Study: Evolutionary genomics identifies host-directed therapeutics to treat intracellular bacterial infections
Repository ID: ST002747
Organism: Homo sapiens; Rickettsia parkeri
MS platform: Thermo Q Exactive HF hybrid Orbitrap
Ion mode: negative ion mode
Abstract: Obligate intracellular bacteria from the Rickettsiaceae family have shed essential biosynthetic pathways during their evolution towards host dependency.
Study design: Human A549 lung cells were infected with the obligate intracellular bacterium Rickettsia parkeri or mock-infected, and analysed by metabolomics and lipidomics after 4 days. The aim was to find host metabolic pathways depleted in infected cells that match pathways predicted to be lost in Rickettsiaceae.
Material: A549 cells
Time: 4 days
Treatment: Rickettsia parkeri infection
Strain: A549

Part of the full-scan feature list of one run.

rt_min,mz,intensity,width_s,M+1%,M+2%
9.62,301.7927,5.1e5,3,-,-
9.62,739.5113,2.1e5,5,100,-
9.63,1502.0089,8.8e5,7,98,55
9.63,751.6468,4.4e5,12,-,-
9.64,1437.9781,3.1e5,8,94,-
9.64,1419.0063,2.5e5,8,-,-
9.64,894.6533,2.2e5,8,-,-
9.65,768.6374,3.4e5,8,59,-
9.65,301.7901,4.5e5,2,-,-
9.65,752.6502,2.7e5,12,-,-
9.65,795.6562,2.3e5,6,30,-
9.66,777.6626,1.0e6,5,53,16
9.66,774.6628,4.6e5,6,58,-
9.66,766.6658,3.1e5,12,-,-
9.66,720.5037,2.4e5,6,97,-
9.67,791.6787,1.1e6,6,54,16
9.67,586.3278,2.1e5,12,42,-
9.67,1545.9962,2.1e5,9,103,55
9.68,1463.9939,1.3e6,7,97,43
9.68,508.3497,5.5e5,12,32,-
9.68,767.6335,2.5e5,5,-,-
9.68,822.6147,1.1e6,10,62,28
9.68,780.5675,4.5e5,12,60,27
9.68,794.6529,4.4e5,5,-,-
9.68,675.3909,3.2e5,12,-,-
9.68,1506.0429,2.3e5,9,84,49
9.68,884.7134,2.2e5,7,-,-
9.71,472.2402,2.6e5,7,-,-
9.72,1468.0298,7.9e5,6,81,46
9.72,1388.0020,3.7e5,7,79,-
9.72,748.6471,2.5e5,11,49,-
9.74,765.6625,6.1e5,11,-,-
9.74,862.6859,1.0e6,5,62,20
9.74,301.7897,4.3e5,3,-,-
9.75,1425.9784,2.0e6,6,90,-
9.75,1507.9738,2.5e5,5,89,72
9.75,1510.9591,2.2e5,4,95,-
9.76,708.6886,6.9e5,5,-,-
9.76,1377.9794,2.3e5,5,78,-
9.77,722.7044,1.1e6,5,51,13
9.77,705.6889,2.5e5,5,53,-
9.77,1488.9738,2.2e5,5,-,-
9.78,1533.9923,2.8e5,6,69,-
9.78,878.5038,2.3e5,5,-,-
9.78,864.4878,2.3e5,5,52,-
9.79,709.6917,3.5e5,5,37,-
9.79,701.4943,2.9e5,7,86,-
9.80,301.7880,4.9e5,3,-,-
9.80,714.5030,3.9e5,4,98,-
9.80,881.4775,2.4e5,6,47,-
9.80,1536.9717,2.1e5,12,-,-
9.82,728.0130,8.6e5,7,49,-
9.82,1461.0438,2.9e5,7,-,-
9.82,364.0072,2.6e5,7,44,-
9.83,1493.9713,3.0e5,7,-,-
9.84,727.5114,1.0e6,7,-,-
9.84,301.7936,5.4e5,6,-,-
9.84,364.2580,2.6e5,7,-,-
9.85,1560.0106,5.2e5,8,94,60
9.85,1541.0043,3.4e5,9,94,53
9.85,1494.9772,2.7e5,8,71,-
9.85,1563.9900,2.5e5,8,-,-
9.86,832.4985,3.6e5,5,38,-
9.87,1485.0527,2.2e5,7,32,-
9.88,633.3440,2.0e5,24,43,-
9.88,1482.0414,1.4e6,8,94,43
9.88,1562.9890,3.6e5,9,-,-
9.88,795.5964,2.5e5,24,-,-
9.89,1504.0251,3.2e5,7,88,57
9.89,301.7957,3.0e5,5,-,-
9.90,586.3280,2.1e5,23,-,-
9.91,561.3042,2.0e5,10,42,-
9.93,1418.0123,2.8e5,8,87,-
9.94,1444.0285,5.2e5,8,85,44
9.94,535.5465,5.0e5,5,41,-
9.96,301.7911,3.4e5,2,-,-
9.99,1470.0438,5.8e5,7,88,-
10.01,1472.0509,2.7e5,8,40,-
10.06,759.6182,2.1e5,25,-,-
10.06,819.6408,9.6e5,52,-,-
10.06,805.6249,4.1e5,45,-,-
10.06,821.6436,2.9e5,35,-,-
10.09,806.6274,2.6e5,44,-,-
10.11,938.7110,2.2e5,10,75,-
10.12,1432.0276,8.9e5,7,83,43
10.12,964.7266,3.1e5,9,68,-
10.13,1454.0093,3.4e5,6,81,-
10.14,1458.0423,8.6e5,7,94,44
10.14,820.6435,6.5e5,53,-,-
10.14,1484.0588,5.6e5,7,-,-
10.14,1480.0241,2.7e5,7,73,-
10.17,1485.0622,4.5e5,8,48,-
10.20,767.6785,2.8e5,5,57,-
10.20,753.6626,2.4e5,5,48,-
10.21,793.6944,6.0e5,6,56,19
10.21,779.6786,5.1e5,6,-,-
10.22,776.6790,3.0e5,5,47,-
10.23,780.6818,3.1e5,6,-,-
10.25,862.7890,2.1e5,5,57,27
10.31,410.1618,2.3e5,47,21,-
10.43,862.7886,2.5e5,6,60,-
10.43,890.7112,2.2e5,9,-,-
10.45,1135.9385,1.9e5,6,93,-
10.46,1095.9062,2.8e5,6,68,-
10.46,1109.9218,3.5e5,7,-,-
10.47,916.7263,2.5e5,21,-,-
10.47,1121.9222,2.1e5,6,-,-
10.48,939.7237,3.2e5,7,-,-
10.48,1110.9248,2.5e5,7,-,-
10.49,849.6334,3.7e5,51,-,-
10.49,563.5776,2.4e5,5,41,-
10.50,966.7423,6.6e5,8,-,-
10.51,940.7269,3.4e5,7,65,-
10.52,967.7438,4.6e5,7,-,-
10.54,992.7577,5.5e5,8,74,-
10.54,965.7382,3.9e5,7,-,-
10.62,396.1460,2.7e5,43,-,-
10.62,243.9529,2.0e5,17,-,-
10.66,223.9843,2.8e5,7,-,-
10.67,472.2404,3.9e5,50,-,-
10.67,919.7119,3.0e5,49,-,-
10.67,850.6358,2.4e5,42,-,-
10.69,915.7237,2.4e5,8,-,-
10.69,968.7573,4.8e5,10,66,-
10.69,942.7415,4.1e5,10,65,-
10.71,941.7378,2.8e5,5,-,-
10.72,399.1901,2.5e5,12,-,-
10.73,434.9808,1.9e5,13,-,-
10.74,967.7538,2.8e5,10,-,-
10.74,409.2449,2.3e5,12,-,-
10.75,310.2024,8.7e5,12,18,-
10.75,244.0645,6.3e5,13,-,-
10.75,421.2994,3.0e5,10,-,-
10.76,673.4820,3.0e5,96,-,-
10.77,268.1168,2.4e5,12,-,-
10.77,865.7072,2.2e5,8,-,-
10.77,335.2207,1.9e5,16,-,-
10.77,445.2604,4.4e5,49,-,-
10.77,892.7279,3.8e5,9,-,-
10.77,230.0486,2.1e5,8,-,-
10.77,338.2395,2.0e5,16,-,-
10.77,645.4511,2.0e5,39,-,-
10.77,1021.7913,1.9e5,14,-,-
10.78,407.2836,2.6e5,11,-,-
10.79,994.7732,3.8e5,19,66,-
10.80,901.7523,3.5e5,7,63,25
10.80,478.2267,2.1e5,12,-,-
10.80,919.7497,3.5e5,9,-,-
10.81,893.7263,2.2e5,9,-,-
10.83,891.7245,3.5e5,9,-,-
10.83,1137.9528,3.4e5,7,60,25
10.83,927.7682,2.0e5,6,60,-
10.84,1123.9371,3.1e5,6,55,-
10.85,378.1534,1.5e6,44,-,-
10.85,918.7430,5.7e5,10,-,-
10.86,917.7403,3.3e5,11,-,-
10.86,1097.9214,2.5e5,5,58,27
10.87,1111.9369,3.5e5,4,62,-
10.89,944.7573,5.1e5,14,66,-
10.90,1020.7871,2.2e5,16,-,-
10.92,223.9842,2.9e5,15,-,-
10.95,419.2393,2.2e5,15,-,-
10.95,393.1718,3.6e5,19,-,-
10.97,892.6826,8.6e5,69,53,24
10.97,396.1460,2.9e5,9,-,-
10.98,970.7730,5.4e5,12,71,-
10.99,407.1874,3.6e5,16,-,-
11.00,878.6673,3.6e5,80,-,-
11.02,519.4064,4.1e5,18,-,-
11.02,943.7524,2.7e5,13,-,-
11.05,891.6801,1.2e6,71,-,-
11.05,919.7093,3.8e5,10,73,-
11.06,472.2403,4.0e5,17,-,-
11.06,952.7624,2.7e5,6,75,-
11.06,410.1617,2.2e5,14,-,-
11.06,1023.8070,2.1e5,7,58,-
11.07,877.6647,5.5e5,72,-,-
11.07,1115.8942,2.6e5,23,-,-
11.07,926.7477,2.2e5,6,62,-
11.07,832.6598,2.1e5,20,-,-
11.08,996.7884,4.0e5,10,70,-
11.08,1048.8190,2.0e5,8,-,-
11.09,1022.8047,3.4e5,6,-,-
11.11,399.1900,2.8e5,11,-,-
11.14,455.0138,3.4e5,14,-,-
11.14,469.2658,2.8e5,9,-,-
11.16,373.0105,1.1e6,14,13,-
11.16,262.9761,3.2e5,9,-,-
11.16,349.2360,2.4e5,14,-,-
11.16,340.2112,2.4e5,12,-,-
11.16,894.7422,2.3e5,7,72,48
11.16,358.9950,1.3e6,13,13,-
11.16,244.0645,9.6e5,9,11,-
11.16,276.9917,9.2e5,10,10,-
11.16,365.2673,8.8e5,68,-,-
11.16,331.2673,7.2e5,121,-,-
11.16,305.0231,4.4e5,9,-,-
11.16,262.0209,4.1e5,9,-,-
11.16,361.1634,3.9e5,13,27,-
11.16,338.1972,3.5e5,9,-,-
11.16,284.9904,2.8e5,11,-,-
11.16,230.0487,2.6e5,8,-,-
11.16,234.9755,2.5e5,14,-,-
11.17,233.1544,6.2e5,11,19,-
11.17,351.2517,4.8e5,23,26,-
11.17,903.7680,4.6e5,5,57,-
11.17,232.9244,3.5e5,9,-,-
11.17,407.2835,3.2e5,9,-,-
11.17,268.1167,3.1e5,9,-,-
11.17,615.5398,3.0e5,22,44,-
11.17,440.2838,2.7e5,6,32,-
11.17,468.3149,1.9e5,8,46,-
11.18,310.2023,1.1e6,9,23,-
11.18,291.0075,1.0e6,14,8,-
11.18,358.1513,1.0e6,87,21,-
11.18,375.1790,6.2e5,14,-,-
11.18,920.7587,6.1e5,9,77,28
11.18,893.7389,3.2e5,7,-,-
11.18,587.5082,2.9e5,18,44,-
11.18,254.1010,2.2e5,9,-,-
11.18,337.2362,9.3e5,45,-,-
11.18,421.2994,5.1e5,7,22,-
11.18,929.7839,5.0e5,6,68,42
11.18,242.1759,4.7e5,9,-,-
11.18,426.9823,3.4e5,16,-,-
11.18,379.2798,3.0e5,18,-,-
11.18,409.2448,3.0e5,10,35,-
11.18,523.0011,2.8e5,10,-,-
11.18,508.9852,2.1e5,15,-,-
11.19,323.2203,5.4e5,13,21,-
11.19,919.7556,4.4e5,8,-,-
11.19,387.0264,3.6e5,13,-,-
11.19,266.2125,2.2e5,7,-,-
11.20,344.9791,6.8e5,12,13,-
11.20,226.0901,5.3e5,8,-,-
11.20,443.2834,2.3e5,9,-,-
11.20,353.2161,2.0e5,14,-,-
11.20,363.2515,3.4e5,20,-,-
11.20,478.2269,2.4e5,9,30,-
11.20,366.2706,2.2e5,44,-,-
11.21,316.1039,2.8e5,10,-,-
11.21,256.0830,2.7e5,12,-,-
11.21,955.7986,2.4e5,6,48,-
11.22,946.7732,7.6e5,9,69,29
11.22,440.9980,4.1e5,18,-,-
11.25,973.7911,4.1e5,11,-,-
11.25,945.7693,2.9e5,9,-,-
11.27,879.6668,2.1e5,15,-,-
11.28,972.7889,6.2e5,11,-,-
11.28,831.6576,2.6e5,12,-,-
11.31,301.7883,2.0e5,14,-,-
11.33,971.7851,3.0e5,8,-,-
11.36,998.8047,5.6e5,9,66,31
11.36,997.8000,2.0e5,8,-,-
11.38,1024.8201,3.8e5,10,77,-
11.42,1050.8363,2.3e5,11,-,-
11.51,948.7894,5.5e5,6,63,25
11.52,921.7711,2.4e5,5,81,61
11.53,974.8051,5.6e5,8,71,29
11.54,379.1565,4.7e5,113,-,-
11.54,947.7857,2.6e5,7,-,-
11.56,1003.8115,2.1e5,27,-,-
11.57,934.7300,8.4e5,61,-,-
11.57,921.7146,2.3e5,46,-,-
11.57,419.2395,2.0e5,32,-,-
11.62,1076.8520,2.2e5,16,-,-
11.64,1000.8209,4.2e5,10,-,-
11.67,1026.8361,4.8e5,6,66,34
11.70,919.7120,5.3e5,49,-,-
11.70,1052.8510,3.1e5,8,80,33
11.73,920.7143,3.6e5,46,-,-
11.77,508.3497,4.3e5,19,-,-
11.79,243.9529,3.5e5,18,-,-
11.80,874.7073,2.2e5,22,-,-
11.80,933.7277,1.2e6,61,-,-
11.81,935.7300,5.4e5,59,-,-
11.83,301.7944,2.0e5,2,-,-
11.84,975.8176,3.3e5,5,-,-
11.84,873.7046,2.5e5,57,-,-
11.84,301.7872,2.4e5,3,-,-
11.86,1002.8314,8.9e5,4,76,21
11.86,976.8206,5.1e5,5,75,27
11.86,1028.8517,6.6e5,9,-,-
11.86,340.2117,2.1e5,14,-,-
11.87,421.2030,2.2e5,22,-,-
11.88,228.0696,4.1e5,224,-,-
11.88,449.3126,1.7e6,216,-,-
11.88,1029.8532,4.6e5,10,-,-
11.88,332.2701,2.1e5,10,-,-
11.91,493.3584,3.0e5,21,-,-
11.92,407.1874,4.4e5,57,-,-
11.92,1104.8818,3.2e5,5,58,-
11.92,763.5773,2.3e5,22,-,-
11.92,1027.8470,2.1e5,6,-,-
11.93,1078.8650,2.6e5,4,-,-
11.93,341.2228,2.0e5,10,-,-
11.93,393.1719,5.1e5,66,-,-
11.93,374.2732,2.2e5,23,-,-
11.95,1054.8664,6.2e5,6,-,-
11.95,369.2407,4.9e5,48,-,-
11.95,368.2426,4.7e5,26,-,-
11.95,1080.8822,4.1e5,5,82,-
11.96,1106.8963,2.5e5,10,-,-
11.96,615.5398,3.6e5,30,-,-
11.97,1003.8088,5.2e5,19,-,-
11.97,561.3038,2.2e5,5,-,-
11.98,609.5581,2.7e5,26,-,-
11.98,508.3760,2.5e5,19,-,-
11.98,250.1447,2.0e5,56,-,-
11.98,987.7918,3.8e5,13,-,-
11.98,581.5269,2.7e5,13,-,-
11.98,596.5462,2.1e5,38,-,-
11.98,1107.8999,2.1e5,5,-,-
11.98,607.4586,2.0e5,23,-,-
11.99,405.3038,3.3e5,28,-,-
11.99,831.6578,2.6e5,15,-,-
12.00,849.6332,3.0e5,24,-,-
12.00,806.6272,2.9e5,17,-,-
12.01,464.3305,1.6e6,104,-,-
12.01,450.3151,5.5e5,75,-,-
12.01,637.5053,2.3e5,25,-,-
12.01,1030.8674,2.0e6,4,69,23
12.01,1001.8072,1.5e6,18,84,-
12.01,1003.8523,5.7e5,3,-,-
12.01,472.2403,4.7e5,49,-,-
12.01,379.2692,4.0e5,10,-,-
12.01,465.3261,3.9e5,31,-,-
12.01,941.7820,3.4e5,16,75,-
12.01,1013.8769,3.1e5,2,59,-
12.01,759.6181,2.5e5,12,72,32
12.02,1004.8548,1.0e6,4,79,40
12.02,705.5533,4.8e5,25,58,-
12.02,988.7954,3.0e5,14,58,-
12.02,977.8328,2.6e5,4,92,76
12.02,528.4505,2.0e5,20,-,-
12.03,577.4149,3.1e5,21,-,-
12.03,616.5426,2.2e5,21,-,-
12.03,1180.8641,2.1e5,9,-,-
12.04,820.6432,8.5e5,22,-,-
12.04,1057.8835,8.3e5,7,42,-
12.04,520.4093,2.7e5,44,-,-
12.04,394.2878,2.3e5,30,-,-
12.04,651.6056,2.0e5,24,42,-
12.05,777.5932,6.6e5,25,63,30
12.05,369.1272,2.4e5,5,-,-
12.05,672.4166,2.2e5,120,-,-
12.06,1056.8802,1.2e6,7,-,-
12.06,892.6825,7.8e5,23,54,23
12.06,395.3892,5.4e5,44,-,-
12.06,586.3274,2.4e5,23,-,-
12.06,977.7637,2.4e5,11,-,-
12.06,337.3112,2.1e5,17,-,-
12.07,819.6404,1.2e6,26,-,-
12.07,393.2850,8.3e5,31,-,-
12.07,1082.8980,7.2e5,4,77,-
12.07,1134.9100,5.5e5,12,-,-
12.07,1108.9121,5.3e5,4,57,-
12.07,619.4623,4.6e5,24,42,-
12.07,1223.9159,3.0e5,15,87,-
12.07,822.6141,2.5e5,5,50,-
12.07,595.5425,5.8e5,35,-,-
12.08,367.2439,1.4e6,42,-,-
12.08,519.4061,6.6e5,62,-,-
12.08,243.8991,4.8e5,26,-,-
12.08,445.3538,3.3e5,33,-,-
12.08,1044.8843,3.2e5,4,68,-
12.08,1018.8671,2.6e5,3,63,-
12.08,245.8945,2.2e5,18,-,-
12.09,623.5738,5.9e5,36,45,-
12.09,587.5081,4.4e5,26,-,-
12.09,821.6433,4.1e5,19,-,-
12.09,850.6362,2.5e5,15,-,-
12.09,1161.9422,2.1e5,5,-,-
12.09,507.3752,8.5e5,88,-,-
12.09,1064.8866,4.8e5,3,75,-
12.09,1037.8667,2.2e5,3,-,-
12.10,1135.9098,3.7e5,7,-,-
12.10,1038.8698,2.6e5,3,62,-
12.10,423.4207,2.3e5,18,-,-
12.10,703.7352,2.0e5,2,-,-
12.11,394.2629,9.5e5,64,-,-
12.11,1133.9077,6.2e5,13,-,-
12.11,822.4412,3.6e5,3,-,-
12.11,443.2834,2.4e5,24,-,-
12.12,1032.8829,1.7e6,4,72,30
12.12,1031.8804,6.7e5,4,-,-
12.12,1041.9078,3.5e5,3,47,-
12.12,1084.9125,6.1e5,5,73,-
12.12,267.2330,6.1e5,44,-,-
12.12,1006.8660,3.9e5,3,91,45
12.12,680.5561,2.3e5,29,-,-
12.13,850.4719,3.5e5,2,-,-
12.13,1015.8914,2.2e5,2,-,-
12.14,393.2952,6.2e5,99,-,-
12.14,395.2653,2.3e5,16,-,-
12.15,1110.9281,4.4e5,3,73,-
12.15,1222.9110,4.2e5,11,-,-
12.15,654.5404,2.8e5,28,-,-
12.15,1061.8354,2.8e5,7,-,-
12.15,1059.8310,6.5e5,11,-,-
